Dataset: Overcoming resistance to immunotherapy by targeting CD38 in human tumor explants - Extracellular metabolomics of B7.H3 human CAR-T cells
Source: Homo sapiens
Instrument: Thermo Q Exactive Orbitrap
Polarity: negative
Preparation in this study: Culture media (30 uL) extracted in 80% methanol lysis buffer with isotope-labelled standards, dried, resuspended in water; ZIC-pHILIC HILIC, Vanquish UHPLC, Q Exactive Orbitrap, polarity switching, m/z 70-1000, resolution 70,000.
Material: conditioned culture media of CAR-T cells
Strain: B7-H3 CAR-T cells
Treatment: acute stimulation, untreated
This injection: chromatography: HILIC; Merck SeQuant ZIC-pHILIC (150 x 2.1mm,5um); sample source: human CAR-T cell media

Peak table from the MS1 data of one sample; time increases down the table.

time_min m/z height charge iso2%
12.23 135.045 5.4e5 - -
12.23 194.918 5.3e5 - -
12.23 434.812 3.9e5 1 29
12.23 310.956 2.8e5 - -
12.23 276.875 2.5e5 - -
12.23 126.988 2.2e5 - -
12.25 293.996 1.7e6 - -
12.25 85.029 1.7e6 1 -
12.25 288.986 1.6e6 - -
12.25 84.009 6.8e5 - -
12.25 212.989 6.4e5 1 13
12.25 296.972 5.1e5 - -
12.25 391.032 4.8e5 - -
12.25 352.832 4.0e5 - -
12.25 272.077 3.7e5 - -
12.25 96.985 2.5e5 - -
12.25 130.998 2.2e5 - -
12.29 230.999 6.7e5 - -
12.31 191.089 2.3e5 - -
12.33 218.944 6.0e5 - -
12.33 402.010 3.0e5 - -
12.33 296.997 2.2e5 - -
12.35 371.974 6.7e5 - -
12.35 96.977 5.6e5 - -
12.35 310.968 2.4e5 - -
12.35 158.934 2.3e5 - -
12.35 238.891 2.2e5 - -
12.37 113.024 1.6e6 - -
12.37 177.004 4.5e5 - -
12.39 175.024 5.4e5 - -
12.39 270.925 2.4e5 - -
12.41 207.014 4.8e5 - -
12.41 205.035 4.0e5 - -
12.41 310.988 3.7e5 - -
12.41 170.993 3.7e5 - -
12.43 137.024 3.7e5 - -
12.43 387.057 3.0e5 - -
12.43 215.019 2.6e5 - -
12.43 117.036 2.4e5 - -
12.49 321.046 1.4e6 1 -
